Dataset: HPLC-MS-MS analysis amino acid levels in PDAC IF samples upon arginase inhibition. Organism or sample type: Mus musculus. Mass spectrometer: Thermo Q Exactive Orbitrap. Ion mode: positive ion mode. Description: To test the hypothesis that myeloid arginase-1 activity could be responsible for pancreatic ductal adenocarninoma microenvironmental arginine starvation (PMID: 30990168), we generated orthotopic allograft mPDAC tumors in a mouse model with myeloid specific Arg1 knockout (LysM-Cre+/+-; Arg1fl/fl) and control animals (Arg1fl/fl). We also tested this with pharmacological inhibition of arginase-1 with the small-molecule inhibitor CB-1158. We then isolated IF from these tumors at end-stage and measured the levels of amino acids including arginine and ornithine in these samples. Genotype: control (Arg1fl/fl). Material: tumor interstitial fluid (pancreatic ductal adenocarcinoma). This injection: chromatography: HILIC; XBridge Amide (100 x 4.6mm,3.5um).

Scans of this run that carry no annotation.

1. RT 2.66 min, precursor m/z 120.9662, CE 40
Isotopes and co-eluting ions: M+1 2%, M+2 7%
| m/z | rel. int. |
|---|---|
| 74.0786 | 100 |
| 100.7540 | 56 |
| 68.7869 | 49 |

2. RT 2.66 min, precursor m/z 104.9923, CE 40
| m/z | rel. int. |
|---|---|
| 64.0160 | 100 |
| 70.9574 | 69 |
| 71.5186 | 64 |

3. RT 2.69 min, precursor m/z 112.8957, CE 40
| m/z | rel. int. |
|---|---|
| 112.8956 | 100 |
| 70.0654 | 6 |
| 76.9775 | 6 |

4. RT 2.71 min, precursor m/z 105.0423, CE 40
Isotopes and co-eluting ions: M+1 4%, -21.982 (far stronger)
| m/z | rel. int. |
|---|---|
| 59.7962 | 100 |
| 72.6681 | 90 |

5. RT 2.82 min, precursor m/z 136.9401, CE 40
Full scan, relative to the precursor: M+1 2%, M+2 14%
| m/z | rel. int. |
|---|---|
| 62.1922 | 100 |
| 60.4703 | 98 |
| 69.1674 | 95 |
| 57.9401 | 85 |
| 58.1215 | 82 |

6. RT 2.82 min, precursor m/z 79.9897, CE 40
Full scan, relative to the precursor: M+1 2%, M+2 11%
| m/z | rel. int. |
|---|---|
| 57.5554 | 100 |
| 66.9750 | 95 |
| 50.0079 | 90 |
| 63.8334 | 86 |

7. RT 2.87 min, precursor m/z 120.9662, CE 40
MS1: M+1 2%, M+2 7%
| m/z | rel. int. |
|---|---|
| 74.0785 | 100 |
| 102.6684 | 83 |
| 106.9795 | 77 |
| 52.9815 | 73 |
| 100.8204 | 66 |
| 106.2900 | 64 |
| 62.4699 | 64 |
| 61.3813 | 61 |
| 57.3049 | 59 |
| 56.4615 | 59 |

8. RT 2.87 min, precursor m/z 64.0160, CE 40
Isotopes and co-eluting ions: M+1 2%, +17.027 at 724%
| m/z | rel. int. |
|---|---|
| 56.1373 | 100 |
| 54.5232 | 86 |
| 50.3220 | 75 |

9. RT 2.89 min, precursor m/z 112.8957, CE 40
| m/z | rel. int. |
|---|---|
| 112.8958 | 100 |
| 52.0473 | 6 |

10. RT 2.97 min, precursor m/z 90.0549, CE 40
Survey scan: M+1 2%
| m/z | rel. int. |
|---|---|
| 72.0809 | 100 |
| 90.0548 | 20 |

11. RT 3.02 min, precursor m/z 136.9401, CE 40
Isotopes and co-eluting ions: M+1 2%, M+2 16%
| m/z | rel. int. |
|---|---|
| 134.9034 | 100 |
| 96.8766 | 94 |
| 71.0851 | 89 |

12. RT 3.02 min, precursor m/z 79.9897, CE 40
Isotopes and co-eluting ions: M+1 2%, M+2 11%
| m/z | rel. int. |
|---|---|
| 74.3835 | 100 |
| 63.6996 | 85 |
| 51.5872 | 84 |

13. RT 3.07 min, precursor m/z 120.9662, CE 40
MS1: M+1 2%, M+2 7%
| m/z | rel. int. |
|---|---|
| 89.5162 | 100 |
| 74.0783 | 99 |
| 107.2863 | 97 |
| 89.5438 | 95 |

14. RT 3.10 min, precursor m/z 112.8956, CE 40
| m/z | rel. int. |
|---|---|
| 112.8957 | 100 |
| 96.0434 | 6 |
| 111.1470 | 6 |
| 70.0653 | 6 |
| 54.0222 | 5 |

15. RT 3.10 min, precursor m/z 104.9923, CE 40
| m/z | rel. int. |
|---|---|
| 54.1856 | 100 |
| 62.0602 | 80 |
| 50.4227 | 64 |

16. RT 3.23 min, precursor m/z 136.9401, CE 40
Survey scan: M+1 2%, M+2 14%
| m/z | rel. int. |
|---|---|
| 103.9068 | 100 |
| 67.0377 | 73 |
| 66.0190 | 68 |

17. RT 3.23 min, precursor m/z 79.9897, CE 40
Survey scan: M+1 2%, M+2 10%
| m/z | rel. int. |
|---|---|
| 72.4217 | 100 |
| 67.7754 | 83 |
| 69.0868 | 78 |

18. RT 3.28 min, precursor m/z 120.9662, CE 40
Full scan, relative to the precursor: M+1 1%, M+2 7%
| m/z | rel. int. |
|---|---|
| 74.0786 | 100 |
| 74.0724 | 72 |
| 97.0659 | 46 |
| 50.9118 | 42 |

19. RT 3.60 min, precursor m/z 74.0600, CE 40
| m/z | rel. int. |
|---|---|
| 58.0652 | 100 |

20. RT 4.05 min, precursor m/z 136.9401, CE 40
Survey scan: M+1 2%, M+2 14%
| m/z | rel. int. |
|---|---|
| 94.9245 | 100 |
| 69.8807 | 91 |

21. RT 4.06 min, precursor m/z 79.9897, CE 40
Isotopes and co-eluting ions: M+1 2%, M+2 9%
| m/z | rel. int. |
|---|---|
| 80.0494 | 100 |

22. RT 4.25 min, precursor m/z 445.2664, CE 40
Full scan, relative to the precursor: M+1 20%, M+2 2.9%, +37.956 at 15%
| m/z | rel. int. |
|---|---|
| 59.0607 | 100 |
| 89.0598 | 4 |

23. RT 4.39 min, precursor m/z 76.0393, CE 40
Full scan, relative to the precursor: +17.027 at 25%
| m/z | rel. int. |
|---|---|
| 58.0654 | 100 |
| 68.2697 | 34 |
| 63.5357 | 31 |

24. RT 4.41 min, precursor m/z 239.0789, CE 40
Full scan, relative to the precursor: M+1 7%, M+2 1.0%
| m/z | rel. int. |
|---|---|
| 59.0607 | 100 |

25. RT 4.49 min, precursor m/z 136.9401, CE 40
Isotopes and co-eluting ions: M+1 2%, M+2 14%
| m/z | rel. int. |
|---|---|
| 72.1437 | 100 |
| 132.1958 | 83 |
| 78.6966 | 79 |
| 58.5854 | 75 |
| 65.1831 | 70 |

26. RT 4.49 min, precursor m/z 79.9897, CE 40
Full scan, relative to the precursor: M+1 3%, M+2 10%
| m/z | rel. int. |
|---|---|
| 53.8350 | 100 |
| 59.6428 | 92 |
| 63.1388 | 83 |

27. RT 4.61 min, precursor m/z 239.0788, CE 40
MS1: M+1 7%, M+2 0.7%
| m/z | rel. int. |
|---|---|
| 59.0607 | 100 |

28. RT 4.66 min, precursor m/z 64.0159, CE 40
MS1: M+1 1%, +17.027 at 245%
| m/z | rel. int. |
|---|---|
| 60.2160 | 100 |

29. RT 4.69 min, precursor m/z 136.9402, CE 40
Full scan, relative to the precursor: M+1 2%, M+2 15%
| m/z | rel. int. |
|---|---|
| 71.9287 | 100 |
| 95.8797 | 99 |
| 67.0401 | 93 |
| 57.0471 | 90 |

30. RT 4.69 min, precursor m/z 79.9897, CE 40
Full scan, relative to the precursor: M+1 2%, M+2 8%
| m/z | rel. int. |
|---|---|
| 66.8963 | 100 |
| 52.6457 | 89 |
| 61.4946 | 89 |
| 55.7256 | 80 |
| 51.5573 | 79 |
| 54.2371 | 68 |
